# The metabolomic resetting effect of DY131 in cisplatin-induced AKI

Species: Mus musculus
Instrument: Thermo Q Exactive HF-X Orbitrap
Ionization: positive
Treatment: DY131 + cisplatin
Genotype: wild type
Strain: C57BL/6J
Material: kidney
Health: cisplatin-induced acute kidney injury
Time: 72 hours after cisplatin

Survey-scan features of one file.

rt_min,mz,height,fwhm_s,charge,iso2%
5.24,361.1,3.8e4,4,-,-
5.24,837.6,3.3e4,7,-,-
5.27,94.0,8.8e4,4,-,-
5.29,1001.1,3.9e5,5,-,-
5.29,1018.1,3.3e5,5,-,-
5.29,814.6,2.3e5,5,-,-
5.29,148.0,2.1e5,10,-,-
5.29,149.0,1.7e5,5,-,-
5.29,230.0,1.3e5,6,-,-
5.29,768.1,9.6e4,4,-,-
5.30,270.0,2.9e5,6,-,-
5.30,175.1,2.8e5,6,-,-
5.30,154.0,1.4e5,7,-,-
5.32,330.0,2.5e5,10,-,-
5.32,287.0,1.3e5,6,-,-
5.32,236.1,1.0e5,11,-,-
5.33,395.0,3.5e5,7,1,-
5.33,226.1,2.8e5,5,-,-
5.33,106.1,2.5e5,4,-,-
5.33,433.2,2.4e5,4,-,-
5.33,387.0,1.4e5,6,-,-
5.33,310.1,1.3e5,16,-,-
5.33,773.1,1.2e5,9,-,-
5.33,523.0,5.8e4,5,-,-
5.35,262.2,3.5e5,4,-,-
5.36,414.0,3.0e5,10,-,-
5.36,100.1,1.1e5,30,-,-
5.36,284.1,4.4e4,8,-,-
5.36,158.1,3.2e4,13,-,-
5.38,124.1,1.5e5,4,-,-
5.38,241.1,1.1e5,6,-,-
5.38,334.0,1.0e5,4,-,-
5.38,170.1,7.4e4,4,-,-
5.38,318.1,4.6e4,4,-,-
5.38,430.2,3.5e4,8,-,-
5.38,289.1,2.9e4,5,-,-
5.39,219.0,3.4e5,5,-,-
5.39,72.1,3.0e5,6,-,-
5.39,263.1,2.6e5,9,-,-
5.39,122.1,2.5e5,15,-,-
5.39,271.2,2.1e5,6,-,-
5.39,159.1,2.0e5,6,-,-
5.39,318.2,1.8e5,4,-,-
5.39,383.1,1.4e5,4,-,-
5.39,166.1,1.2e5,12,-,-
5.39,391.1,1.2e5,5,-,-
5.39,161.1,9.1e4,5,-,-
5.39,209.1,8.3e4,6,-,-
5.39,261.1,8.1e4,7,-,-
5.39,134.0,7.8e4,5,-,-
5.39,298.1,6.9e4,6,-,-
5.39,359.1,6.6e4,9,-,-
5.39,344.2,6.4e4,12,-,-
5.39,109.1,4.0e4,6,-,-
5.39,303.1,3.8e4,6,-,-
5.39,152.1,3.8e4,14,-,-
5.41,243.1,2.2e5,4,-,-
5.41,242.1,1.7e5,7,-,-
5.41,344.0,1.4e5,6,-,-
5.41,320.1,1.3e5,7,-,-
5.41,279.0,1.3e5,6,-,-
5.41,228.1,1.1e5,9,-,-
5.41,407.1,7.7e4,5,-,-
5.41,89.1,7.4e4,16,-,-
5.41,247.1,6.7e4,9,-,-
5.41,180.0,5.7e4,4,-,-
5.41,110.1,4.4e4,6,-,-
5.42,96.0,7.3e4,14,-,-
5.42,332.0,4.9e4,16,-,-
5.42,256.3,4.3e4,9,-,-
5.42,293.2,4.2e4,4,-,-
5.44,91.1,1.8e5,6,-,-
5.44,147.0,1.6e5,40,-,-
5.44,155.1,1.4e5,14,-,-
5.45,144.1,3.9e5,5,-,-
5.45,226.1,2.6e5,5,-,-
5.45,208.2,1.7e5,37,-,-
5.47,203.3,1.5e5,4,-,-
5.49,194.2,3.7e4,12,-,-
5.50,111.1,3.7e5,12,-,-
5.50,277.1,3.6e5,4,-,-
5.50,128.1,2.0e5,14,-,-
5.50,98.1,1.3e5,8,-,-
5.50,361.1,9.7e4,5,-,-
5.50,200.0,8.3e4,13,-,-
5.50,75.1,7.7e4,5,-,-
5.50,106.1,4.7e4,6,-,-
5.52,314.9,1.7e5,6,-,-
5.52,101.1,1.0e5,13,-,-
5.52,201.0,6.7e4,14,-,-
5.52,146.0,5.9e4,5,-,-
5.52,149.1,2.7e4,4,-,-
5.52,74.1,2.5e4,4,-,-
5.53,157.1,2.4e5,4,-,-
5.53,255.1,1.7e5,3,-,-
5.55,339.1,1.1e5,4,-,-
5.56,194.0,3.5e5,5,-,-
5.56,156.0,3.3e5,4,-,-
5.56,290.0,2.5e5,4,-,-
5.58,218.9,2.9e5,10,-,-
5.58,387.9,2.4e5,4,-,-
5.58,222.9,9.7e4,4,-,-
5.58,279.0,9.6e4,11,-,-
5.59,184.9,2.2e5,6,-,-
5.59,378.8,1.8e5,5,-,-
5.59,274.9,1.6e5,7,-,-
5.59,380.8,1.2e5,5,-,-
5.59,414.9,1.1e5,6,-,-
5.61,80.0,3.9e5,6,-,-
5.61,280.9,3.1e5,5,-,-
5.61,570.8,3.1e5,5,-,-
5.61,294.9,3.1e5,12,-,-
5.61,392.9,2.9e5,8,-,-
5.61,924.8,2.4e5,4,-,-
5.61,488.8,2.2e5,6,-,-
5.61,112.9,2.1e5,7,-,-
5.61,586.8,1.7e5,5,-,-
5.61,201.9,1.6e5,7,-,-
5.61,866.7,1.3e5,5,-,-
5.61,376.9,1.1e5,6,-,-
5.61,1002.6,9.6e4,6,-,-
5.61,194.9,9.4e4,9,-,-
5.62,584.8,3.4e5,5,-,-
5.62,1020.7,3.4e5,3,-,-
5.62,472.8,3.2e5,6,-,-
5.62,826.8,2.9e5,3,-,-
5.62,768.7,2.1e5,5,-,-
5.62,670.8,1.5e5,5,-,-
5.62,150.9,7.9e4,7,-,-
5.62,124.0,7.2e4,10,-,-
5.62,82.0,6.5e4,6,-,-
5.64,192.9,3.1e5,6,-,-
5.64,316.9,2.9e5,7,-,-
5.64,804.7,1.9e5,5,-,-
5.64,806.7,1.2e5,5,-,-
5.64,220.9,1.2e5,5,-,-
5.64,610.8,9.4e4,5,-,-
5.64,904.6,8.9e4,5,-,-
5.65,330.8,2.4e5,7,-,-
5.65,165.0,1.7e5,6,-,-
5.67,140.0,1.7e5,13,-,-
5.67,370.8,1.0e5,4,-,-
5.68,160.9,2.7e5,10,-,-
5.68,314.8,2.0e5,6,-,-
5.68,284.1,1.3e5,4,-,-
5.68,119.1,7.9e4,19,-,-
5.68,276.8,5.3e4,4,-,-
5.70,167.1,1.1e5,11,-,-
5.70,162.9,4.2e4,7,-,-
5.70,298.8,3.2e4,7,-,-
5.70,195.9,2.0e4,5,-,-
5.72,169.1,1.3e5,4,-,-
5.72,226.2,4.5e4,4,-,-
5.72,279.1,2.8e4,7,-,-
5.72,194.1,2.8e4,6,-,-
5.72,142.1,2.1e4,26,-,-
5.72,252.9,1.9e4,9,-,-
5.73,191.1,1.2e5,4,-,-
5.73,199.0,6.5e4,29,-,-
5.73,159.1,3.1e4,25,-,-
5.75,193.0,2.6e4,16,-,-
5.75,225.2,2.4e4,8,-,-
5.76,360.2,1.8e4,4,-,-
5.78,165.1,3.0e5,28,-,-
5.78,127.1,2.0e5,27,-,-
5.78,208.2,1.7e5,14,-,-
5.78,197.1,6.1e4,4,-,-
5.78,270.2,3.6e4,9,-,-
5.78,239.1,3.2e4,12,-,-
5.78,213.1,2.4e4,8,-,-
5.78,281.1,2.1e4,6,-,-
5.78,348.0,1.5e4,10,-,-
5.79,131.1,2.9e5,5,-,-
5.79,229.2,9.0e4,10,-,-
5.79,258.1,1.4e4,5,-,-
5.81,76.1,3.8e5,6,-,-
5.81,217.1,1.9e5,4,-,-
5.81,157.1,7.3e4,24,-,-
5.81,259.1,1.5e4,5,-,-
5.83,268.1,1.9e5,4,-,-
5.83,177.1,1.4e5,6,-,-
5.83,166.1,5.1e4,27,-,-
5.83,252.1,2.2e4,3,-,-
5.84,241.0,3.2e4,27,-,-
5.84,282.1,1.9e4,6,-,-
5.84,328.2,1.0e4,8,-,-
5.86,98.1,8.7e4,6,-,-
5.86,89.1,6.5e4,29,-,-
5.86,179.0,2.2e4,7,-,-
5.87,84.1,2.6e5,5,-,-
5.87,257.1,1.6e5,6,-,-
5.87,159.2,1.4e5,4,-,-
5.87,169.3,1.3e5,4,-,-
5.87,269.1,3.6e4,9,-,-
5.87,107.1,1.8e4,9,-,-
5.89,146.1,2.8e5,6,-,-
5.89,228.1,2.5e5,5,-,-
5.89,256.1,1.1e5,12,-,-
5.89,195.0,4.1e4,7,-,-
5.89,236.1,3.7e4,15,-,-
